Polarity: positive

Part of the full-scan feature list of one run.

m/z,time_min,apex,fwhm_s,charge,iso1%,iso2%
660.575,17.22,6.6e1,25,-,-,-
595.548,17.22,5.9e1,8,-,-,-
606.541,17.23,1.2e2,42,1,55,-
552.510,17.23,7.0e1,5,1,56,-
620.558,17.23,1.1e2,52,-,-,-
608.556,17.23,1.1e2,72,-,-,-
634.570,17.23,9.9e1,33,-,-,-
526.490,17.23,6.3e1,25,-,-,-
265.955,17.24,9.7e1,14,-,-,-
590.520,17.24,8.4e1,28,-,-,-
550.487,17.24,7.1e1,37,-,-,-
443.299,17.24,7.1e1,11,-,-,-
692.640,17.24,6.9e1,3,-,-,-
576.498,17.24,6.7e1,4,-,-,-
413.244,17.24,5.9e1,10,-,-,-
648.588,17.25,9.6e1,8,-,-,-
566.512,17.25,8.0e1,4,-,-,-
596.559,17.25,8.0e1,16,-,-,-
616.529,17.25,7.0e1,5,-,-,-
606.548,17.26,8.7e1,5,-,-,-
421.307,17.26,8.4e1,6,-,-,-
685.381,17.27,4.7e2,7,1,54,-
764.469,17.27,4.2e2,6,1,51,-
674.591,17.27,6.4e1,6,-,-,-
637.585,17.27,5.6e1,5,-,-,-
750.457,17.28,8.7e2,6,1,52,16
763.453,17.28,2.2e2,6,-,-,-
662.595,17.28,8.0e1,7,-,-,-
708.455,17.28,3.0e2,6,1,58,15
694.438,17.28,1.5e2,7,1,53,-
742.436,17.28,1.1e2,6,-,-,-
650.592,17.28,9.3e1,5,-,-,-
399.286,17.28,7.7e1,11,-,-,-
658.567,17.28,6.8e1,19,-,-,-
736.481,17.28,6.1e1,6,-,-,-
548.472,17.28,5.9e1,5,-,-,-
663.403,17.29,1.8e2,6,1,43,-
694.444,17.29,1.3e2,5,1,61,-
632.558,17.29,9.6e1,35,-,-,-
747.458,17.29,6.9e1,7,1,61,32
821.473,17.31,9.9e1,4,-,-,-
226.944,17.32,1.2e2,3,-,-,-
650.599,17.34,8.2e1,7,-,-,-
630.538,17.34,8.1e1,19,-,-,-
658.568,17.34,6.9e1,8,-,-,-
635.568,17.34,6.7e1,9,-,-,-
621.562,17.34,6.1e1,17,-,-,-
595.537,17.34,5.6e1,3,-,-,-
594.549,17.35,1.0e2,11,-,-,-
688.606,17.35,6.3e1,13,-,-,-
660.584,17.35,6.2e1,6,-,-,-
622.575,17.36,1.0e2,13,-,-,-
421.303,17.36,9.2e1,12,-,-,-
621.385,17.37,4.7e2,16,1,38,-
593.532,17.37,8.0e1,9,-,-,-
576.498,17.37,7.5e1,7,-,-,-
662.604,17.37,7.2e1,4,-,-,-
578.516,17.38,8.7e1,29,-,-,-
582.548,17.38,8.2e1,7,-,-,-
554.514,17.38,6.3e1,3,-,-,-
646.568,17.39,8.7e1,10,-,-,-
610.574,17.39,8.5e1,14,-,-,-
637.582,17.39,6.5e1,7,-,-,-
822.468,17.39,9.4e1,6,-,-,-
678.614,17.39,7.1e1,12,-,-,-
664.614,17.39,6.9e1,8,-,-,-
604.531,17.40,9.1e1,19,-,-,-
652.599,17.41,7.8e1,9,-,-,-
564.502,17.41,7.2e1,8,-,-,-
568.531,17.41,7.2e1,9,-,-,-
609.553,17.41,6.4e1,20,-,-,-
566.517,17.42,8.7e1,22,-,-,-
702.617,17.42,6.3e1,9,-,-,-
580.531,17.43,1.0e2,23,-,-,-
650.592,17.43,8.4e1,4,-,-,-
552.507,17.43,7.9e1,26,-,-,-
590.516,17.43,7.7e1,10,-,-,-
595.548,17.43,6.1e1,6,-,-,-
577.499,17.43,5.7e1,23,-,-,-
265.955,17.44,9.7e1,16,-,-,-
596.556,17.44,8.5e1,10,-,-,-
430.891,17.44,7.5e1,6,-,-,-
649.599,17.45,5.6e1,4,-,-,-
578.509,17.46,8.6e1,6,-,-,-
660.573,17.46,7.9e1,4,-,-,-
638.599,17.46,7.7e1,10,-,-,-
610.567,17.47,8.6e1,24,-,-,-
644.550,17.47,7.5e1,7,-,-,-
658.577,17.48,6.2e1,8,-,-,-
630.541,17.49,7.5e1,7,-,-,-
596.564,17.49,6.8e1,4,-,-,-
602.517,17.49,5.6e1,5,-,-,-
797.446,17.50,1.5e3,3,1,51,17
771.401,17.50,1.8e2,4,-,-,-
731.375,17.50,1.3e2,3,-,-,-
691.347,17.50,1.0e2,2,-,-,-
613.460,17.50,7.8e1,4,-,-,-
554.521,17.50,6.3e1,13,-,-,-
821.469,17.50,2.8e2,12,1,50,19
865.426,17.50,1.1e2,3,1,60,-
636.590,17.50,1.0e2,12,1,49,-
1021.552,17.50,7.8e1,11,-,-,-
590.511,17.50,7.0e1,11,-,-,-
631.538,17.50,6.0e1,2,-,-,-
652.615,17.50,5.7e1,5,-,-,-
690.622,17.51,6.6e1,8,-,-,-
538.489,17.51,6.3e1,14,-,-,-
634.572,17.52,9.3e1,10,-,-,-
605.526,17.52,5.8e1,36,-,-,-
564.505,17.53,7.3e1,19,-,-,-
678.625,17.53,6.3e1,5,-,-,-
622.567,17.54,1.0e2,16,-,-,-
624.579,17.54,9.1e1,7,1,39,-
648.582,17.54,8.8e1,16,-,-,-
592.529,17.54,8.7e1,24,-,-,-
660.590,17.54,7.0e1,5,-,-,-
633.554,17.54,6.5e1,11,-,-,-
536.474,17.54,6.0e1,9,-,-,-
540.511,17.54,6.0e1,12,-,-,-
650.597,17.55,9.0e1,5,-,-,-
430.894,17.55,6.2e1,6,-,-,-
619.543,17.55,6.2e1,7,-,-,-
688.622,17.55,6.0e1,3,-,-,-
593.532,17.55,6.0e1,9,-,-,-
594.546,17.56,1.1e2,16,-,-,-
568.533,17.56,7.5e1,10,-,-,-
582.551,17.56,6.4e1,4,-,-,-
581.532,17.56,6.4e1,15,-,-,-
593.522,17.56,5.9e1,5,-,-,-
647.565,17.56,5.7e1,14,-,-,-
590.517,17.56,7.8e1,4,-,-,-
632.555,17.57,7.7e1,13,-,-,-
660.572,17.57,7.7e1,7,1,53,-
595.547,17.58,5.6e1,7,-,-,-
201.230,17.59,5.6e1,3,-,-,-
171.182,17.60,3.4e2,3,-,-,-
100.117,17.61,1.9e2,4,-,-,-
576.502,17.61,6.1e1,7,-,-,-
822.456,17.62,7.6e1,6,-,-,-
401.916,17.64,5.7e1,15,-,-,-
362.907,17.66,1.7e2,12,-,-,-
702.808,17.66,1.5e2,11,-,-,-
634.827,17.66,1.5e2,10,-,-,-
566.846,17.66,1.4e2,11,-,-,-
838.763,17.66,1.2e2,11,-,-,-
1042.713,17.66,6.8e1,6,-,-,-
809.786,17.66,6.5e1,6,-,-,-
822.465,17.66,6.2e1,6,-,-,-
605.849,17.66,6.1e1,4,-,-,-
498.866,17.67,1.5e2,13,-,-,-
692.619,17.67,6.8e1,7,-,-,-
704.625,17.67,5.9e1,7,-,-,-
582.545,17.67,5.9e1,7,-,-,-
552.494,17.67,5.6e1,3,-,-,-
906.734,17.68,9.2e1,4,-,-,-
666.610,17.68,6.1e1,6,-,-,-
877.772,17.68,5.9e1,10,-,-,-
770.783,17.69,1.4e2,11,1,17,-
537.871,17.69,5.9e1,4,-,-,-
607.533,17.69,5.6e1,4,-,-,-
430.886,17.70,2.6e2,12,-,-,-
606.547,17.70,8.5e1,9,-,-,-
1110.685,17.70,6.5e1,8,-,-,-
690.620,17.70,6.0e1,2,-,-,-
809.799,17.70,5.9e1,5,-,-,-
226.945,17.71,3.4e2,13,-,-,-
662.584,17.71,7.0e1,6,-,-,-
741.808,17.71,6.5e1,10,-,-,-
630.523,17.71,6.4e1,4,-,-,-
618.538,17.71,6.3e1,6,-,-,-
648.584,17.72,8.6e1,7,-,-,-
469.893,17.72,7.9e1,9,-,-,-
734.710,17.72,7.5e1,8,-,-,-
646.568,17.73,8.5e1,11,-,-,-
566.515,17.73,6.8e1,3,-,-,-
554.524,17.73,5.8e1,5,-,-,-
265.956,17.74,1.3e2,17,-,-,-
469.891,17.74,9.5e1,6,-,-,-
676.604,17.74,7.0e1,13,-,-,-
635.572,17.74,7.0e1,7,-,-,-
552.503,17.74,6.4e1,7,-,-,-
616.527,17.74,5.6e1,4,-,-,-
580.530,17.75,7.5e1,5,1,59,-
624.588,17.75,7.3e1,5,-,-,-
609.556,17.75,5.8e1,4,-,-,-
568.530,17.75,5.6e1,8,-,-,-
662.601,17.76,7.5e1,7,-,-,-
564.496,17.76,6.8e1,5,-,-,-
604.529,17.76,6.6e1,10,-,-,-
552.512,17.76,5.8e1,4,-,-,-
566.523,17.77,6.9e1,4,-,-,-
550.491,17.77,5.7e1,13,-,-,-
540.501,17.77,5.6e1,4,-,-,-
578.515,17.77,8.3e1,8,-,-,-
590.519,17.77,7.7e1,5,-,-,-
660.582,17.77,6.5e1,11,-,-,-
623.575,17.77,6.4e1,15,-,-,-
674.600,17.77,6.1e1,4,-,-,-
582.541,17.78,6.9e1,5,-,-,-
607.543,17.78,6.6e1,4,-,-,-
602.517,17.78,5.7e1,3,-,-,-
650.593,17.79,9.6e1,13,-,-,-
620.547,17.79,9.6e1,7,-,-,-
622.574,17.79,9.2e1,8,-,-,-
688.606,17.80,5.9e1,3,-,-,-
144.983,17.81,4.4e2,7,-,-,-
146.980,17.81,2.5e2,5,-,-,-
103.961,17.81,1.5e2,7,-,-,-
299.873,17.82,2.0e2,4,-,-,-
302.881,17.82,1.2e2,3,-,-,-
102.037,17.82,9.5e1,2,-,-,-
115.969,17.83,1.6e2,2,-,-,-
151.952,17.83,1.0e2,3,-,-,-
421.773,17.83,9.2e1,3,-,-,-
182.966,17.83,2.5e2,5,-,-,-
243.877,17.83,2.4e2,3,-,-,-
270.881,17.83,9.8e1,4,-,-,-
165.984,17.86,8.7e1,6,-,-,-
239.885,17.86,6.9e1,5,-,-,-
282.899,17.87,1.1e2,6,-,-,-
241.874,17.88,5.3e2,7,1,23,-
213.884,17.88,1.1e2,5,-,-,-
313.798,17.88,8.3e1,4,-,-,-
253.896,17.88,8.2e1,5,-,-,-
353.815,17.88,7.7e1,4,-,-,-
256.899,17.88,6.6e1,3,-,-,-
396.716,17.89,7.1e1,3,-,-,-
259.880,17.89,5.7e1,2,-,-,-
254.909,17.90,7.4e1,5,-,-,-
111.987,17.91,9.0e1,6,-,-,-
275.877,17.92,5.7e1,3,-,-,-
158.960,17.93,4.3e2,18,-,-,-
128.954,17.93,2.0e2,16,-,-,-
182.980,17.93,1.5e2,15,-,-,-
171.993,17.93,6.3e1,13,-,-,-
111.984,17.94,1.0e2,10,-,-,-
110.021,17.94,1.7e2,18,-,-,-
114.971,17.94,6.5e1,21,-,-,-
154.990,17.96,1.6e2,14,-,-,-
147.969,17.96,6.9e1,12,1,16,-
169.979,17.96,6.0e1,3,-,-,-
130.969,17.97,3.1e2,20,-,-,-
234.941,17.99,1.3e2,11,1,10,31
111.978,18.03,9.2e1,4,-,-,-
193.918,18.04,1.1e2,17,-,-,-
113.964,18.07,6.1e2,30,-,-,-
334.854,18.07,6.0e1,18,-,-,-
111.977,18.13,8.8e1,12,-,-,-
128.956,18.21,8.4e1,11,-,-,-
246.856,18.22,1.1e2,19,-,-,-
139.964,18.23,5.7e1,6,-,-,-
141.957,18.25,6.0e2,49,-,-,-
142.964,18.26,7.2e1,32,-,-,-
143.963,18.32,5.7e1,16,-,-,-
139.967,18.37,5.9e1,14,-,-,-
193.919,18.39,5.8e1,10,-,-,-
118.946,18.62,7.0e1,50,-,-,-
158.960,19.16,5.7e1,4,-,-,-
158.964,19.20,5.9e1,6,-,-,-
158.963,19.39,6.5e1,7,-,-,-
